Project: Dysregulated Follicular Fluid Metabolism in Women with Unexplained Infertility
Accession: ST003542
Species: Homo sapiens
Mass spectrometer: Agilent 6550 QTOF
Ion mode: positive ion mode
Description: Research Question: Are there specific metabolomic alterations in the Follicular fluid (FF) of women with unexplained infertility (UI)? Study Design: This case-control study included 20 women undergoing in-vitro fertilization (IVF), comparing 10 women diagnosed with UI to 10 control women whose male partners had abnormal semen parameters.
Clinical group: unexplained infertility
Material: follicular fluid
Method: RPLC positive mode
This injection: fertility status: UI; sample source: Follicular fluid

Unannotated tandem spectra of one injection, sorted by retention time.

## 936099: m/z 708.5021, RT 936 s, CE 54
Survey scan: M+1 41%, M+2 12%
BEGIN PEAKS
114.125 : 75
121.039 : 137
124.997 : 342
129.098 : 71
166.057 : 112
175.070 : 71
184.070 : 999
185.074 : 313
186.075 : 146
188.104 : 81
195.064 : 78
201.088 : 70
229.136 : 94
251.046 : 93
271.160 : 62
321.272 : 67
327.077 : 114
383.134 : 560
423.282 : 52
439.196 : 748
495.259 : 821
551.320 : 132
END PEAKS

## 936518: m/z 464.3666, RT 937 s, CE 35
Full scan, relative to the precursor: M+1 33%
BEGIN PEAKS
104.020 : 115
108.087 : 83
111.041 : 54
119.086 : 163
134.083 : 116
136.082 : 63
144.081 : 55
149.020 : 999
150.023 : 85
152.099 : 58
163.071 : 77
176.015 : 55
198.128 : 62
225.032 : 60
228.159 : 70
244.129 : 80
283.090 : 87
357.127 : 88
379.237 : 65
391.219 : 66
431.219 : 67
462.188 : 83
END PEAKS

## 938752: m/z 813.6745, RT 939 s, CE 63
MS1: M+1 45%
BEGIN PEAKS
124.997 : 205
184.070 : 999
185.073 : 71
END PEAKS

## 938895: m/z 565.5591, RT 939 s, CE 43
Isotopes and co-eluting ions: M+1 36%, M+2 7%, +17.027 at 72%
BEGIN PEAKS
104.106 : 36
281.288 : 77
282.274 : 999
283.277 : 44
309.319 : 131
310.306 : 728
311.308 : 69
END PEAKS

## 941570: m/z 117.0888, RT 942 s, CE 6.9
BEGIN PEAKS
115.052 : 999
END PEAKS

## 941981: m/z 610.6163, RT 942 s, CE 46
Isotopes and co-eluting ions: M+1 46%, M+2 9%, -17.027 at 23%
BEGIN PEAKS
120.077 : 36
131.082 : 40
150.087 : 36
174.089 : 279
175.089 : 86
195.061 : 481
196.065 : 82
236.121 : 43
281.289 : 100
282.274 : 999
299.301 : 47
309.320 : 138
310.305 : 832
365.176 : 34
448.189 : 37
END PEAKS

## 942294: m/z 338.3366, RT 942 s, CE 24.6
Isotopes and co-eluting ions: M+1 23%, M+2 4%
BEGIN PEAKS
100.072 : 702
109.099 : 999
111.069 : 398
111.114 : 848
114.088 : 482
122.104 : 230
123.040 : 483
128.104 : 390
135.113 : 362
139.109 : 388
149.129 : 207
151.143 : 288
155.969 : 221
156.133 : 256
191.097 : 284
193.192 : 243
205.190 : 219
233.219 : 228
239.106 : 218
256.259 : 418
260.851 : 255
322.196 : 219
END PEAKS

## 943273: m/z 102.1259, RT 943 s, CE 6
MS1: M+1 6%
BEGIN PEAKS
102.072 : 10
102.087 : 52
102.126 : 999
END PEAKS

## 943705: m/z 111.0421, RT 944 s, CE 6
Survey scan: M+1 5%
BEGIN PEAKS
110.094 : 24
111.041 : 999
111.080 : 125
END PEAKS

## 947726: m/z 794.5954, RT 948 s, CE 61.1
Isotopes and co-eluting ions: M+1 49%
BEGIN PEAKS
104.104 : 72
124.996 : 117
164.926 : 37
166.060 : 35
184.070 : 999
185.074 : 48
END PEAKS

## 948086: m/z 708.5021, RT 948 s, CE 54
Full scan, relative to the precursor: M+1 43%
BEGIN PEAKS
104.102 : 43
111.041 : 78
114.055 : 72
124.998 : 268
166.060 : 43
184.070 : 999
185.074 : 206
186.070 : 42
188.104 : 55
195.061 : 58
196.859 : 40
209.113 : 46
327.073 : 185
383.135 : 323
425.097 : 64
438.105 : 60
439.195 : 553
495.172 : 39
495.256 : 542
520.324 : 54
551.319 : 103
569.194 : 40
END PEAKS

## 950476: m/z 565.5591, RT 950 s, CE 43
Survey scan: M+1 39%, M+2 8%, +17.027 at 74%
BEGIN PEAKS
109.100 : 42
279.277 : 31
281.291 : 168
282.274 : 894
283.275 : 76
309.320 : 90
310.305 : 999
END PEAKS

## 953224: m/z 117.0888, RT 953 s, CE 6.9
BEGIN PEAKS
117.053 : 584
117.099 : 999
END PEAKS

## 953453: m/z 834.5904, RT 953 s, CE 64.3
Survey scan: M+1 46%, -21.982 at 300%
BEGIN PEAKS
104.105 : 91
119.082 : 36
124.997 : 204
133.084 : 56
146.980 : 304
162.944 : 49
166.068 : 42
184.070 : 999
185.072 : 79
185.112 : 32
254.817 : 34
610.576 : 48
END PEAKS

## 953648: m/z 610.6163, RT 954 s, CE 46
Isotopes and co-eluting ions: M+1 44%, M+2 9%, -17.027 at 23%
BEGIN PEAKS
117.066 : 31
131.068 : 62
174.087 : 355
175.091 : 105
190.085 : 31
191.087 : 31
192.099 : 74
195.061 : 459
196.063 : 63
197.079 : 54
236.126 : 46
281.292 : 75
282.274 : 873
309.321 : 194
310.305 : 999
327.328 : 35
366.176 : 50
396.195 : 42
397.201 : 40
END PEAKS

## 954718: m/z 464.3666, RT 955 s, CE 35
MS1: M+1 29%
BEGIN PEAKS
111.040 : 705
119.082 : 629
129.053 : 174
132.069 : 177
138.903 : 514
144.035 : 193
149.020 : 999
150.021 : 154
179.157 : 164
197.111 : 279
210.126 : 189
213.131 : 170
227.106 : 150
240.125 : 165
250.060 : 164
254.822 : 197
256.900 : 222
267.132 : 145
278.989 : 164
288.838 : 157
313.079 : 254
346.091 : 184
END PEAKS

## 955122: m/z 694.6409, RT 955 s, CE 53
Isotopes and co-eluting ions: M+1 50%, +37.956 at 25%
BEGIN PEAKS
104.102 : 399
130.155 : 481
131.084 : 999
146.980 : 682
151.143 : 311
164.917 : 383
174.086 : 585
175.088 : 496
178.119 : 368
207.023 : 559
236.125 : 316
263.998 : 370
272.790 : 342
274.121 : 313
308.755 : 385
334.852 : 362
350.277 : 590
383.133 : 587
409.066 : 390
439.193 : 449
495.250 : 341
518.304 : 501
END PEAKS

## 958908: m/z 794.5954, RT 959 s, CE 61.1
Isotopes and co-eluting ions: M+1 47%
BEGIN PEAKS
104.105 : 36
124.998 : 194
184.070 : 999
185.074 : 41
END PEAKS

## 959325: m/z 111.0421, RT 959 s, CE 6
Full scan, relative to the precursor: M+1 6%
BEGIN PEAKS
111.042 : 999
111.077 : 112
111.106 : 12
END PEAKS

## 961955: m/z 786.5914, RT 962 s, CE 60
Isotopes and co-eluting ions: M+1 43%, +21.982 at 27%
BEGIN PEAKS
104.106 : 39
124.997 : 172
184.070 : 999
185.073 : 48
END PEAKS

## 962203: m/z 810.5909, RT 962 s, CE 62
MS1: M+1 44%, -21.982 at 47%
BEGIN PEAKS
124.996 : 236
146.980 : 42
184.070 : 999
185.073 : 42
END PEAKS

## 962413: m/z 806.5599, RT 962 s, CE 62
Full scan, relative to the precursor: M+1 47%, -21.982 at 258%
BEGIN PEAKS
124.998 : 123
145.099 : 67
146.980 : 93
149.126 : 49
162.942 : 31
184.070 : 999
382.833 : 36
454.673 : 38
END PEAKS

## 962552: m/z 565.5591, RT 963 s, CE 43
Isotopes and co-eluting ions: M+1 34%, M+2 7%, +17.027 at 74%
BEGIN PEAKS
281.290 : 134
282.275 : 999
283.278 : 69
309.319 : 97
310.305 : 946
311.306 : 119
END PEAKS

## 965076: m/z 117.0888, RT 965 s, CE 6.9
BEGIN PEAKS
100.026 : 999
104.059 : 508
END PEAKS

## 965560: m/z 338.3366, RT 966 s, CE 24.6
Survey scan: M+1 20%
BEGIN PEAKS
100.074 : 521
109.099 : 971
111.117 : 227
113.092 : 358
114.089 : 548
114.125 : 282
123.113 : 249
124.037 : 335
128.105 : 294
135.114 : 999
139.105 : 909
149.129 : 335
164.926 : 322
186.907 : 237
207.098 : 231
223.082 : 235
256.260 : 482
257.260 : 279
280.139 : 317
294.094 : 267
304.300 : 218
305.082 : 321
END PEAKS

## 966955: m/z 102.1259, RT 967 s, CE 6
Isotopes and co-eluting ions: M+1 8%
BEGIN PEAKS
102.093 : 11
102.126 : 999
END PEAKS

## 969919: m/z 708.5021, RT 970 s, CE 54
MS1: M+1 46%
BEGIN PEAKS
102.051 : 73
104.105 : 83
123.113 : 39
124.996 : 171
127.000 : 49
139.071 : 34
183.962 : 44
184.070 : 999
185.070 : 178
186.075 : 44
191.032 : 65
262.250 : 38
298.121 : 54
327.069 : 181
365.229 : 47
383.136 : 363
439.196 : 533
495.257 : 585
508.348 : 37
551.322 : 104
563.229 : 42
708.497 : 52
END PEAKS

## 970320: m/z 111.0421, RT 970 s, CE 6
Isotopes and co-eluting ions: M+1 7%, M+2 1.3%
BEGIN PEAKS
110.055 : 39
111.018 : 25
111.042 : 999
111.078 : 68
111.091 : 33
END PEAKS

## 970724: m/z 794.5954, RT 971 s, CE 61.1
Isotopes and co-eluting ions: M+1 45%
BEGIN PEAKS
104.106 : 59
124.997 : 136
184.070 : 999
185.073 : 44
222.895 : 36
338.790 : 36
END PEAKS

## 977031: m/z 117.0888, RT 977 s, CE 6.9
BEGIN PEAKS
102.030 : 999
END PEAKS

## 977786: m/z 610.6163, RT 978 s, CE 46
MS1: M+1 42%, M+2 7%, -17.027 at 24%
BEGIN PEAKS
109.062 : 36
131.083 : 32
139.072 : 78
161.080 : 37
173.080 : 31
174.089 : 392
175.094 : 55
186.089 : 40
195.061 : 614
196.064 : 83
200.099 : 30
204.097 : 67
262.118 : 34
279.114 : 35
281.289 : 130
282.274 : 859
299.301 : 36
309.319 : 171
310.305 : 999
311.305 : 41
365.177 : 73
448.186 : 33
END PEAKS

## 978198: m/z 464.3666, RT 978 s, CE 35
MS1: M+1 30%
BEGIN PEAKS
103.035 : 176
107.083 : 289
119.084 : 193
120.085 : 230
123.113 : 147
125.057 : 136
143.067 : 139
149.021 : 999
150.023 : 173
153.123 : 151
170.105 : 169
178.883 : 157
181.009 : 184
194.853 : 189
215.056 : 168
225.085 : 180
255.095 : 260
256.259 : 187
285.139 : 191
319.184 : 133
425.729 : 205
462.409 : 147
END PEAKS

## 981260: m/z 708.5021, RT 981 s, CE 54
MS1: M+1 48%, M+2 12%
BEGIN PEAKS
105.032 : 59
122.073 : 64
124.998 : 128
126.004 : 68
147.115 : 98
163.111 : 80
184.070 : 999
185.073 : 263
185.116 : 56
195.064 : 133
202.097 : 66
209.113 : 78
251.045 : 65
273.959 : 55
292.964 : 68
327.074 : 141
383.133 : 401
397.208 : 65
439.196 : 603
495.258 : 960
551.314 : 68
603.523 : 86
END PEAKS

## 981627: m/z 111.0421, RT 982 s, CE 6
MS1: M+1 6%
BEGIN PEAKS
110.034 : 33
110.059 : 87
111.041 : 999
END PEAKS

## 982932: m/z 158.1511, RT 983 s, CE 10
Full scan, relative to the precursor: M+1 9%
BEGIN PEAKS
100.931 : 80
102.089 : 526
103.092 : 16
109.964 : 65
116.993 : 24
117.993 : 22
128.018 : 22
158.151 : 999
END PEAKS

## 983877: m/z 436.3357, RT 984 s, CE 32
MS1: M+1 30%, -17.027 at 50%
BEGIN PEAKS
108.040 : 72
113.057 : 215
124.072 : 93
124.116 : 46
145.061 : 78
149.020 : 999
150.053 : 43
158.036 : 51
159.075 : 63
162.946 : 88
164.926 : 62
170.032 : 42
187.095 : 43
192.839 : 60
193.129 : 58
242.863 : 45
268.039 : 99
279.207 : 61
288.856 : 87
289.810 : 42
301.171 : 40
360.234 : 49
END PEAKS

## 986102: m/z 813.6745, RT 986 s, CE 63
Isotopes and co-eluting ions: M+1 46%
BEGIN PEAKS
124.998 : 206
184.070 : 999
185.074 : 54
END PEAKS

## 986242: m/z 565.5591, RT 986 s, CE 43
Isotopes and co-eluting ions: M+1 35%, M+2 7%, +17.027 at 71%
BEGIN PEAKS
281.288 : 103
282.274 : 950
283.278 : 76
309.323 : 73
310.306 : 999
311.271 : 31
311.307 : 72
327.331 : 34
END PEAKS

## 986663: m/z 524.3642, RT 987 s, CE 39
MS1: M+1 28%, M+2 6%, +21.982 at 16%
BEGIN PEAKS
104.105 : 733
109.097 : 36
124.997 : 169
166.060 : 53
184.070 : 999
185.073 : 53
END PEAKS

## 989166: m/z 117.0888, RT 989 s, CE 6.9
BEGIN PEAKS
117.067 : 999
END PEAKS

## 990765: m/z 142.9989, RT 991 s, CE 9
BEGIN PEAKS
103.049 : 442
111.040 : 812
117.071 : 487
125.982 : 999
128.058 : 494
128.958 : 614
END PEAKS

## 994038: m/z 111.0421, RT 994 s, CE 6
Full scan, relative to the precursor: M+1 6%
BEGIN PEAKS
110.057 : 36
111.042 : 999
111.078 : 112
END PEAKS

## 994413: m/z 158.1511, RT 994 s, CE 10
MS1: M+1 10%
BEGIN PEAKS
100.025 : 32
100.035 : 30
100.082 : 70
101.114 : 24
102.090 : 376
103.094 : 36
113.104 : 14
117.959 : 13
126.028 : 18
127.082 : 34
129.067 : 20
140.963 : 13
143.076 : 28
158.151 : 999
END PEAKS

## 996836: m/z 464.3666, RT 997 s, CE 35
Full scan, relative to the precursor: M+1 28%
BEGIN PEAKS
109.100 : 177
119.082 : 194
120.057 : 205
120.088 : 499
122.102 : 253
123.113 : 278
129.050 : 238
149.019 : 999
180.095 : 181
194.855 : 123
202.102 : 122
209.898 : 127
216.864 : 129
241.082 : 149
254.139 : 217
279.108 : 132
308.064 : 173
315.072 : 141
316.787 : 124
368.249 : 146
382.398 : 185
462.297 : 131
END PEAKS

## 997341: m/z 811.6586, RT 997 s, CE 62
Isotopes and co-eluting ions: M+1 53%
BEGIN PEAKS
124.998 : 163
184.070 : 999
185.073 : 43
END PEAKS

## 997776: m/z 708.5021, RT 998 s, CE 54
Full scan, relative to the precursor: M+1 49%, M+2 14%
BEGIN PEAKS
104.104 : 71
113.058 : 38
114.088 : 67
123.114 : 75
124.998 : 235
168.098 : 54
184.070 : 999
185.074 : 99
186.076 : 96
202.107 : 41
208.137 : 60
209.113 : 48
257.129 : 36
264.264 : 53
311.290 : 58
327.070 : 75
340.895 : 47
383.133 : 151
388.974 : 48
414.834 : 51
439.195 : 447
495.258 : 369
END PEAKS

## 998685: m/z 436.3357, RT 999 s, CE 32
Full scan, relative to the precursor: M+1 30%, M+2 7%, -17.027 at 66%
BEGIN PEAKS
102.089 : 150
107.083 : 58
113.058 : 101
116.057 : 50
123.115 : 140
145.045 : 145
149.021 : 999
152.035 : 45
158.085 : 56
159.061 : 67
202.104 : 160
213.085 : 83
229.115 : 88
246.125 : 75
284.181 : 69
300.007 : 55
324.125 : 83
327.192 : 47
377.131 : 49
394.221 : 55
403.257 : 43
415.164 : 44
END PEAKS

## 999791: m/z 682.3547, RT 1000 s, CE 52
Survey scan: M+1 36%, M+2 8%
BEGIN PEAKS
102.087 : 602
103.018 : 523
104.103 : 999
111.113 : 984
119.083 : 752
123.113 : 567
128.105 : 620
156.098 : 721
166.060 : 928
201.039 : 470
202.102 : 915
207.997 : 531
287.065 : 487
287.963 : 462
299.134 : 619
308.965 : 695
316.106 : 545
337.022 : 741
337.082 : 659
393.082 : 519
413.240 : 452
525.173 : 909
END PEAKS

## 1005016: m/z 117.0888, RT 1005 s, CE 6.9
BEGIN PEAKS
116.103 : 198
117.054 : 999
117.065 : 583
END PEAKS

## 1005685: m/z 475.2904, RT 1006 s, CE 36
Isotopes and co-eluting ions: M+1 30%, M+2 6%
BEGIN PEAKS
126.949 : 47
148.118 : 34
199.083 : 60
202.101 : 42
215.042 : 37
251.042 : 999
252.045 : 131
258.046 : 31
288.856 : 61
293.889 : 76
307.101 : 218
308.106 : 54
357.140 : 34
363.167 : 31
364.164 : 36
380.783 : 47
416.225 : 37
473.339 : 61
END PEAKS

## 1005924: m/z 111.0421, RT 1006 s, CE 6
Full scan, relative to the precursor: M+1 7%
BEGIN PEAKS
111.042 : 999
111.078 : 199
END PEAKS

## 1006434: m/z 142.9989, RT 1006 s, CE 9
BEGIN PEAKS
100.953 : 725
102.125 : 307
112.039 : 459
115.069 : 658
129.065 : 999
END PEAKS

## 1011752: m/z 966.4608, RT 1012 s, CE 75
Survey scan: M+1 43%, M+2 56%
BEGIN PEAKS
102.052 : 43
104.103 : 92
106.986 : 35
121.100 : 40
123.115 : 86
124.999 : 186
137.132 : 37
163.013 : 119
184.070 : 999
185.074 : 42
247.992 : 33
262.250 : 43
272.956 : 79
273.965 : 117
287.886 : 41
310.005 : 41
443.247 : 36
502.178 : 35
502.314 : 46
END PEAKS

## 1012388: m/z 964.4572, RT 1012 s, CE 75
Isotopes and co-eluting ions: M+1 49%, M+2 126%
BEGIN PEAKS
104.104 : 404
105.109 : 245
121.097 : 218
124.996 : 203
136.072 : 285
140.910 : 148
147.111 : 138
162.942 : 149
163.010 : 239
166.060 : 106
184.071 : 999
185.041 : 164
226.064 : 218
254.183 : 129
271.976 : 198
301.125 : 192
310.926 : 185
415.215 : 125
491.146 : 102
502.312 : 111
503.327 : 136
554.315 : 177
END PEAKS

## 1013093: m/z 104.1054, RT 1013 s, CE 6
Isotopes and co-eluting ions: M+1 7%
BEGIN PEAKS
102.044 : 60
104.105 : 999
END PEAKS

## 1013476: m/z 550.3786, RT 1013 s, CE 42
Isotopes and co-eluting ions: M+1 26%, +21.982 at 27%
BEGIN PEAKS
104.105 : 772
105.108 : 104
124.998 : 204
126.001 : 32
142.099 : 40
166.059 : 91
184.070 : 999
225.029 : 30
266.092 : 40
END PEAKS

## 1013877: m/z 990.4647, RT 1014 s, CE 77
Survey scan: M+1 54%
BEGIN PEAKS
104.105 : 153
107.083 : 116
119.083 : 33
120.079 : 52
123.078 : 36
124.998 : 126
157.096 : 42
163.009 : 52
166.056 : 55
184.071 : 999
185.074 : 32
272.954 : 32
273.962 : 48
473.680 : 37
757.915 : 34
END PEAKS

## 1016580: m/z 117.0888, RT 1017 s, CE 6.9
BEGIN PEAKS
117.072 : 999
END PEAKS

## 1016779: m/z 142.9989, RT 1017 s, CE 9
BEGIN PEAKS
103.953 : 999
105.064 : 297
111.040 : 492
111.966 : 511
END PEAKS

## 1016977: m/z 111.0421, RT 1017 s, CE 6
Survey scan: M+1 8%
BEGIN PEAKS
110.055 : 15
111.042 : 999
111.077 : 70
END PEAKS

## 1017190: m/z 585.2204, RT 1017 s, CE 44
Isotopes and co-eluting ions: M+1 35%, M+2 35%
BEGIN PEAKS
102.090 : 154
104.105 : 480
145.045 : 58
146.058 : 52
166.059 : 401
184.071 : 180
202.102 : 82
208.072 : 111
213.884 : 115
214.891 : 105
227.114 : 86
244.902 : 71
256.899 : 80
271.144 : 72
271.971 : 111
272.955 : 431
273.965 : 999
286.122 : 83
299.134 : 437
299.981 : 69
313.979 : 52
449.232 : 60
END PEAKS

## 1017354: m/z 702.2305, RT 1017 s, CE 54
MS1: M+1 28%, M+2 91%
BEGIN PEAKS
104.106 : 615
124.999 : 80
146.977 : 32
166.059 : 39
184.070 : 999
270.960 : 30
272.957 : 212
273.964 : 134
308.929 : 98
313.268 : 58
478.326 : 64
END PEAKS

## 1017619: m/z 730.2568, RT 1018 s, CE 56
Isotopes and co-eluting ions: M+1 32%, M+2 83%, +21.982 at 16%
BEGIN PEAKS
104.105 : 824
111.077 : 33
124.997 : 68
146.977 : 37
184.070 : 999
185.075 : 66
258.103 : 32
272.956 : 116
273.964 : 126
274.954 : 69
275.964 : 40
288.974 : 32
308.933 : 32
310.926 : 34
504.335 : 31
END PEAKS
